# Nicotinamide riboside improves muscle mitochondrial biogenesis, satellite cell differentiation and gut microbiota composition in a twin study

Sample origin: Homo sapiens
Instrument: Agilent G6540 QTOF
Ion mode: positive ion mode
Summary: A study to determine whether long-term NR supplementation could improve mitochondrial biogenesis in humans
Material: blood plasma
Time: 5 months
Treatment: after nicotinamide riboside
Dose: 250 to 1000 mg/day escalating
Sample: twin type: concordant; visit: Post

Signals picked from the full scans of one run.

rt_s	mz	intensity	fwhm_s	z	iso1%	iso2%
155	391.342	7.7e2	16	-	-	-
155	285.299	7.6e2	24	-	-	-
155	786.600	5.1e2	18	-	-	-
155	141.103	4.7e2	6	-	-	-
156	302.197	2.2e3	6	1	27	-
156	227.176	1.5e3	13	-	-	-
156	337.142	7.8e2	15	-	-	-
156	266.223	6.8e2	18	-	-	-
156	202.180	5.1e2	10	-	-	-
156	251.185	4.9e2	4	-	-	-
156	390.163	4.8e2	4	-	-	-
156	157.170	4.2e2	21	-	-	-
156	178.090	1.5e3	5	-	-	-
156	161.064	1.3e3	3	-	-	-
156	311.314	1.1e3	36	-	-	-
156	316.319	6.3e2	3	-	-	-
156	142.096	5.0e2	7	-	-	-
157	174.997	7.1e2	7	-	-	-
157	133.076	5.6e2	7	-	-	-
157	195.185	4.8e2	23	-	-	-
157	522.352	4.1e2	9	-	-	-
158	199.129	1.0e3	5	-	-	-
158	313.100	7.4e2	2	-	-	-
158	210.161	4.4e2	17	-	-	-
158	334.137	3.8e2	3	-	-	-
158	565.566	6.3e2	20	-	-	-
158	325.203	4.8e2	27	-	-	-
158	659.512	3.9e2	31	-	-	-
159	209.103	1.6e3	4	-	-	-
159	440.379	4.7e2	3	-	-	-
159	365.345	4.7e2	7	-	-	-
159	231.084	1.1e3	4	-	-	-
159	322.284	6.5e2	12	-	-	-
159	242.223	6.5e2	9	-	-	-
159	364.307	4.5e2	11	-	-	-
159	214.182	4.0e2	6	-	-	-
159	170.129	4.0e2	30	-	-	-
159	224.130	3.9e2	8	-	-	-
160	663.453	2.1e3	106	-	-	-
160	146.117	8.5e2	5	-	-	-
160	139.050	5.9e2	20	-	-	-
160	396.354	5.8e2	7	-	-	-
160	169.097	5.3e2	6	-	-	-
160	300.143	5.0e2	6	-	-	-
161	299.141	1.5e3	7	-	-	-
161	276.188	1.0e3	2	-	-	-
161	280.239	4.6e2	15	-	-	-
161	243.205	5.6e2	5	-	-	-
162	615.483	5.9e2	10	-	-	-
162	283.174	5.5e2	13	-	-	-
163	299.138	1.7e3	7	-	-	-
163	226.180	7.8e2	8	-	-	-
163	198.160	4.3e2	10	-	-	-
163	322.288	7.6e2	6	-	-	-
163	440.383	5.8e2	10	-	-	-
163	234.096	4.1e2	4	-	-	-
164	276.195	1.2e3	23	-	-	-
164	243.288	9.6e2	32	-	-	-
164	274.015	5.3e2	17	-	-	-
164	192.102	4.4e2	7	-	-	-
164	199.130	7.9e2	28	-	-	-
164	193.141	5.4e2	16	-	-	-
164	162.127	4.5e2	20	-	-	-
164	309.295	4.3e2	8	-	-	-
164	206.191	3.8e2	12	-	-	-
165	336.314	8.8e2	4	-	-	-
165	513.418	8.1e2	4	-	-	-
165	337.144	6.2e2	7	-	-	-
165	300.200	5.1e2	13	-	-	-
166	274.165	4.8e2	8	-	-	-
166	365.347	6.0e2	6	-	-	-
166	679.512	5.1e2	40	-	-	-
166	137.046	4.9e2	6	-	-	-
166	251.185	4.5e2	18	-	-	-
166	243.206	4.4e2	7	-	-	-
166	346.129	3.8e2	7	-	-	-
167	212.144	1.1e3	52	-	-	-
167	383.381	4.6e2	9	-	-	-
167	283.173	4.0e2	5	-	-	-
167	107.070	3.9e2	7	-	-	-
167	226.180	8.8e2	9	-	-	-
167	193.143	5.8e2	9	-	-	-
168	64.016	1.7e3	31	-	-	-
168	651.535	1.0e3	4	1	41	-
168	171.113	5.1e2	3	-	-	-
168	208.138	4.1e2	4	-	-	-
169	364.341	1.7e3	37	-	-	-
169	146.117	9.6e2	6	-	-	-
169	386.124	7.2e2	9	-	-	-
169	112.112	6.4e2	2	-	-	-
169	364.196	6.0e2	4	-	-	-
169	378.324	6.7e2	53	-	-	-
169	164.128	5.6e2	4	-	-	-
169	933.541	5.4e2	7	1	57	-
169	708.496	4.6e2	6	-	-	-
170	168.122	6.9e2	27	-	-	-
170	585.477	5.6e2	20	-	-	-
170	645.495	3.9e2	10	-	-	-
170	887.565	1.4e3	5	1	48	24
170	625.519	1.3e3	6	1	49	-
170	931.527	1.2e3	5	1	57	-
170	122.054	9.6e2	8	-	-	-
170	262.253	6.4e2	23	-	-	-
170	173.128	5.3e2	13	-	-	-
170	782.570	4.5e2	15	-	-	-
170	391.287	4.4e2	9	-	-	-
170	672.526	4.1e2	6	-	-	-
171	907.528	7.4e2	8	1	56	-
171	240.171	7.2e2	5	-	-	-
171	925.519	4.9e2	4	-	-	-
171	257.222	4.4e2	4	-	-	-
172	160.108	1.0e3	4	-	-	-
172	428.384	6.6e2	18	-	-	-
172	162.128	5.1e2	7	-	-	-
172	263.112	4.6e2	6	-	-	-
172	224.129	5.3e2	4	-	-	-
172	386.125	5.2e2	24	-	-	-
172	237.232	4.8e2	17	-	-	-
172	319.285	4.1e2	15	-	-	-
172	142.096	4.1e2	5	-	-	-
173	283.176	6.0e2	2	-	-	-
173	325.202	4.6e2	3	-	-	-
173	251.155	3.9e2	16	-	-	-
174	382.380	9.2e2	10	-	-	-
174	409.368	6.7e2	13	-	-	-
174	181.169	5.5e2	9	-	-	-
174	309.299	5.2e2	16	-	-	-
174	76.075	4.8e2	5	-	-	-
174	675.678	4.5e2	20	-	-	-
174	119.089	4.4e2	12	-	-	-
174	255.205	4.3e2	10	-	-	-
175	623.505	6.5e2	6	1	63	-
175	180.102	5.6e2	7	-	-	-
175	905.516	4.2e2	4	-	-	-
175	229.197	6.0e2	7	-	-	-
175	365.344	4.9e2	24	-	-	-
176	322.286	7.9e2	30	-	-	-
176	158.963	7.2e2	16	-	-	-
176	74.096	4.1e2	5	-	-	-
177	210.163	5.6e2	16	-	-	-
177	136.050	5.3e2	13	-	-	-
177	257.222	4.9e2	7	-	-	-
177	688.519	4.3e2	60	-	-	-
177	211.143	4.1e2	5	-	-	-
177	528.435	4.1e2	9	-	-	-
177	166.087	4.5e2	7	-	-	-
178	599.503	2.0e3	4	1	39	-
178	333.300	8.3e2	12	-	-	-
178	391.285	6.9e2	51	-	-	-
178	195.186	5.8e2	18	-	-	-
178	195.149	4.8e2	12	-	-	-
178	243.209	4.5e2	14	-	-	-
178	290.284	4.5e2	10	-	-	-
178	234.096	4.4e2	10	-	-	-
178	222.112	4.0e2	10	-	-	-
178	881.515	8.1e2	5	1	64	-
178	243.288	7.8e2	25	-	-	-
178	629.549	7.7e2	7	1	36	-
178	710.207	3.8e2	31	-	-	-
179	226.178	7.7e2	5	-	-	-
179	351.329	7.0e2	23	-	-	-
179	286.140	5.6e2	5	-	-	-
179	250.178	3.8e2	3	-	-	-
180	227.174	1.1e3	20	-	-	-
180	336.316	9.8e2	22	-	-	-
180	337.142	6.8e2	17	-	-	-
180	385.352	5.6e2	5	-	-	-
180	484.406	4.0e2	9	-	-	-
180	214.181	5.4e2	9	-	-	-
180	256.176	4.8e2	10	-	-	-
181	244.191	1.4e3	20	-	-	-
181	114.055	1.1e3	9	-	-	-
181	199.182	4.7e2	4	-	-	-
181	59.060	4.5e2	26	-	-	-
181	557.449	4.1e2	4	-	-	-
181	89.060	4.9e2	21	-	-	-
181	213.142	4.7e2	4	-	-	-
182	289.294	5.1e2	14	-	-	-
183	453.397	8.7e2	31	-	-	-
183	428.386	6.1e2	6	-	-	-
183	272.233	5.6e2	25	-	-	-
183	601.472	5.5e2	25	-	-	-
183	428.337	9.8e2	45	-	-	-
184	885.545	9.3e2	7	1	54	-
184	359.124	8.8e2	17	-	-	-
184	158.068	6.6e2	16	-	-	-
184	358.095	6.4e2	7	-	-	-
184	316.321	6.3e2	17	-	-	-
184	440.387	4.5e2	5	-	-	-
184	659.517	4.0e2	8	-	-	-
184	210.161	4.0e2	4	-	-	-
185	150.113	1.2e3	7	-	-	-
185	883.529	5.7e2	10	-	-	-
185	222.112	5.7e2	4	-	-	-
185	105.042	5.2e2	16	-	-	-
185	422.348	4.0e2	7	-	-	-
185	385.348	3.8e2	5	-	-	-
185	197.129	8.3e2	7	-	-	-
185	883.541	5.3e2	4	-	-	-
185	301.118	4.8e2	6	-	-	-
185	354.340	4.7e2	9	-	-	-
185	288.228	4.4e2	11	-	-	-
185	145.076	4.3e2	7	-	-	-
185	396.360	4.3e2	24	-	-	-
186	601.518	1.6e3	6	1	33	-
186	300.202	6.5e2	6	-	-	-
186	675.674	4.2e2	7	-	-	-
186	398.375	4.1e2	11	-	-	-
186	603.534	2.0e3	5	1	33	-
186	483.408	1.5e3	101	-	-	-
186	554.221	8.8e2	5	1	46	-
186	557.443	5.6e2	13	-	-	-
186	559.178	5.6e2	5	-	-	-
186	251.185	4.3e2	6	-	-	-
187	125.937	7.9e2	4	-	-	-
187	381.337	5.5e2	7	-	-	-
187	585.476	5.4e2	14	-	-	-
187	119.089	4.6e2	14	-	-	-
187	131.162	4.0e2	13	-	-	-
188	86.909	1.3e3	4	-	-	-
188	160.133	4.0e2	7	-	-	-
188	409.372	8.9e2	4	-	-	-
188	538.539	4.6e2	24	-	-	-
188	498.396	4.5e2	6	-	-	-
188	298.113	3.9e2	4	-	-	-
189	122.081	1.3e3	6	-	-	-
189	129.102	7.5e2	14	-	-	-
189	702.537	6.5e2	12	-	-	-
189	262.253	4.9e2	13	-	-	-
189	157.170	4.7e2	12	-	-	-
189	644.495	1.0e3	5	-	-	-
189	378.329	7.1e2	5	-	-	-
189	243.208	4.1e2	3	-	-	-
190	132.102	1.6e3	10	-	-	-
190	239.147	7.3e2	6	-	-	-
190	199.128	6.7e2	5	-	-	-
190	210.161	3.8e2	9	-	-	-
190	288.088	3.8e2	9	-	-	-
191	227.171	1.0e3	4	-	-	-
191	644.491	5.2e2	7	-	-	-
191	708.494	4.9e2	12	-	-	-
191	758.569	4.7e2	9	-	-	-
191	153.138	4.1e2	13	-	-	-
191	628.500	7.4e2	20	1	53	-
191	672.525	4.7e2	23	-	-	-
191	162.128	4.2e2	9	-	-	-
191	224.131	3.9e2	4	-	-	-
191	364.305	3.8e2	5	-	-	-
192	145.985	9.3e2	6	-	-	-
192	359.124	5.0e2	2	-	-	-
192	577.518	4.4e2	5	-	-	-
192	60.081	8.7e2	5	-	-	-
192	229.199	5.7e2	11	-	-	-
192	679.508	4.2e2	9	-	-	-
192	299.137	3.9e2	4	-	-	-
193	226.106	7.7e2	6	-	-	-
193	234.220	6.1e2	7	-	-	-
193	162.111	5.3e2	4	-	-	-
193	109.076	4.9e2	10	-	-	-
193	283.175	4.8e2	6	-	-	-
193	157.169	4.0e2	7	-	-	-
193	141.101	4.0e2	8	-	-	-
194	227.175	1.1e3	3	-	-	-
194	454.373	4.8e2	8	-	-	-
194	541.453	3.9e2	8	-	-	-
194	497.422	8.4e2	7	-	-	-
194	312.323	6.0e2	6	-	-	-
194	453.399	5.9e2	4	-	-	-
194	601.465	4.8e2	5	-	-	-
195	206.192	4.7e2	6	-	-	-
195	672.522	4.5e2	8	-	-	-
195	170.128	3.9e2	7	-	-	-
196	190.912	1.1e3	2	-	-	-
196	701.410	9.9e2	6	-	-	-
196	274.873	8.3e2	2	-	-	-
196	266.152	7.8e2	7	-	-	-
196	385.271	1.2e3	10	-	-	-
196	610.719	1.0e3	2	-	-	-
196	290.284	6.6e2	8	-	-	-
196	946.560	6.6e2	2	-	-	-
196	526.759	6.2e2	2	-	-	-
196	442.798	5.8e2	2	-	-	-
196	200.128	4.6e2	6	-	-	-
197	376.297	1.1e3	3	-	-	-
197	422.302	7.8e2	6	-	-	-
197	189.052	7.6e2	6	-	-	-
197	466.289	6.8e2	6	-	-	-
197	778.641	6.8e2	2	-	-	-
197	1032.523	4.4e2	2	-	-	-
197	712.651	2.3e3	7	-	-	-
197	628.689	2.0e3	7	-	-	-
197	183.006	1.2e3	4	-	-	-
197	546.729	9.6e2	7	-	-	-
197	462.765	5.1e2	7	-	-	-
197	265.131	5.0e2	9	-	-	-
197	603.521	4.8e2	6	-	-	-
197	543.732	4.5e2	6	-	-	-
198	1130.456	2.0e3	7	-	-	-
198	1214.417	1.6e3	7	1	47	-
198	966.532	1.2e3	6	-	-	-
198	1134.453	1.2e3	7	1	35	-
198	517.350	9.1e2	9	-	-	-
198	714.648	8.4e2	7	-	-	-
198	1005.517	8.0e2	6	1	89	-
198	837.591	5.7e2	4	-	-	-
198	1220.412	4.6e2	9	-	-	-
198	1388.336	4.2e2	5	-	-	-
198	548.362	4.1e2	7	-	-	-
199	415.282	2.1e3	9	-	-	-
199	1384.338	1.9e3	7	1	38	55
199	80.993	1.6e3	8	-	-	-
199	1511.279	9.0e2	4	-	-	-
199	1259.395	8.4e2	4	-	-	-
199	1173.433	7.8e2	5	-	-	-
199	1383.337	7.5e2	6	-	-	-
199	635.411	7.4e2	7	-	-	-
199	1467.303	7.1e2	6	-	-	-
199	1175.432	6.3e2	6	1	59	-
199	1341.356	6.3e2	5	-	-	-
199	920.550	6.2e2	4	-	-	-
199	1510.280	5.3e2	6	-	-	-
199	1342.852	5.2e2	4	2	114	-
199	1426.818	4.2e2	4	1	50	-
199	1046.496	2.2e3	7	1	57	-
199	374.808	2.2e3	8	-	-	-
199	460.767	2.1e3	7	-	-	-
199	1468.299	1.4e3	6	1	71	61
199	1257.396	1.0e3	5	-	-	-
199	591.385	8.9e2	7	1	56	-
199	798.613	8.9e2	7	-	-	-
199	922.552	8.2e2	5	-	-	-
199	1550.261	7.2e2	6	1	70	-
199	372.261	6.2e2	9	-	-	-
199	1172.438	5.7e2	6	-	-	-
200	1216.415	2.1e3	6	1	41	60
200	503.333	2.0e3	9	1	29	-
200	1298.379	1.4e3	7	1	62	-
200	376.807	1.1e3	7	-	-	-
200	1131.457	1.1e3	5	-	-	-
200	489.318	1.0e3	7	-	-	-
200	1426.321	8.5e2	5	1	72	-
200	630.687	6.1e2	6	-	-	-
200	679.438	5.0e2	7	-	-	-
200	1593.247	4.7e2	4	1	114	-
200	963.537	1.5e3	7	-	-	-
200	1552.262	1.3e3	6	1	60	70
200	547.360	1.2e3	8	-	-	-
200	1089.474	9.7e2	5	1	98	44
200	1342.359	8.0e2	5	-	-	-
200	1509.282	6.7e2	6	-	-	-
200	294.843	5.0e2	7	-	-	-
200	430.303	4.1e2	7	-	-	-
200	1088.483	3.8e2	3	-	-	-
201	1133.453	9.9e2	6	-	-	-
201	1466.299	9.5e2	6	-	-	-
201	1258.399	9.1e2	6	-	-	-
201	577.370	9.0e2	7	-	-	-
202	459.308	2.0e3	7	-	-	-
202	1382.339	1.5e3	6	-	-	-
202	445.292	1.1e3	9	-	-	-
202	357.240	8.0e2	9	-	-	-
202	561.374	5.6e2	8	-	-	-
202	711.655	4.7e2	5	-	-	-
202	605.402	4.2e2	6	-	-	-
202	156.042	1.6e3	9	-	-	-
202	473.322	1.1e3	8	-	-	-
202	416.286	6.4e2	8	-	-	-
203	371.257	1.9e3	4	1	34	-
203	429.297	1.3e3	9	-	-	-
203	621.394	5.1e2	6	-	-	-
203	446.297	5.0e2	6	-	-	-
203	266.223	4.8e2	7	-	-	-
204	288.291	1.1e3	6	-	-	-
205	1008.073	2.1e3	3	-	-	-
205	838.641	1.8e3	2	-	-	-
205	817.711	1.8e3	2	-	-	-
205	198.128	1.6e3	6	-	-	-
205	819.713	1.6e3	2	-	-	-
205	880.501	1.6e3	2	-	-	-
205	836.646	1.5e3	2	-	-	-
205	859.573	1.3e3	3	-	-	-
205	1010.071	1.3e3	4	-	-	-
205	1004.081	1.3e3	3	-	-	-
205	861.571	1.2e3	2	-	-	-
205	842.639	1.2e3	3	-	-	-
205	882.497	1.1e3	2	-	-	-
205	863.565	1.0e3	2	-	-	-
205	905.422	9.7e2	4	-	-	-
205	784.278	9.6e2	4	-	-	-
205	943.287	9.3e2	3	-	-	-
205	966.216	8.7e2	3	-	-	-
205	1002.083	8.4e2	3	-	-	-
205	922.360	8.1e2	4	-	-	-
205	865.565	6.0e2	3	-	-	-
205	983.148	5.9e2	3	-	-	-
205	1229.869	5.6e2	2	-	-	-
205	780.285	4.0e2	2	-	-	-
205	1006.077	2.2e3	4	-	-	-
205	116.891	1.4e3	5	-	-	-
205	380.338	1.4e3	4	-	-	-
